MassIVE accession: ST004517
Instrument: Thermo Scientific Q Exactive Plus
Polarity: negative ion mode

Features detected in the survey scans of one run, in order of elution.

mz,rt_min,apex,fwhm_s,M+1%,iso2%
219.984,14.39,1.3e5,21,7,-
251.948,14.39,1.2e5,9,-,-
258.995,14.39,1.1e5,20,-,-
326.983,14.39,1.1e5,9,-,-
168.987,14.39,9.9e4,21,-,-
139.945,14.39,8.7e4,42,-,-
84.991,14.41,7.3e5,24,-,-
351.203,14.41,6.5e5,2,17,8
305.198,14.41,1.0e5,3,-,-
390.214,14.41,9.7e4,2,-,-
582.511,14.41,5.7e5,17,-,-
547.349,14.41,1.8e5,3,35,-
401.233,14.41,1.4e5,3,26,-
355.228,14.41,1.2e5,3,28,-
555.285,14.41,1.2e5,6,30,-
586.360,14.41,9.4e4,3,31,-
80.012,14.41,8.3e4,40,-,-
509.385,14.41,7.6e4,5,42,-
344.244,14.43,3.5e5,3,19,-
565.445,14.43,3.5e5,2,37,-
407.203,14.43,1.8e5,3,22,-
446.214,14.43,1.3e5,4,24,-
317.233,14.43,1.3e5,3,22,-
307.205,14.43,1.2e5,3,15,31
311.221,14.43,1.2e5,3,15,-
371.153,14.43,1.2e5,3,-,-
808.764,14.43,1.1e5,3,53,-
485.225,14.43,1.0e5,3,25,-
608.375,14.43,9.3e4,3,45,-
557.479,14.44,8.4e4,3,32,-
329.187,14.44,8.0e4,3,-,-
505.224,14.45,4.6e5,5,31,6
441.301,14.46,1.8e5,2,34,-
407.244,14.46,1.3e5,2,29,-
482.360,14.46,1.3e5,4,32,-
443.350,14.46,1.1e5,3,22,-
353.231,14.47,3.0e5,3,16,-
370.260,14.47,1.6e5,4,19,-
392.242,14.47,1.4e5,3,21,-
326.270,14.49,1.1e5,3,25,-
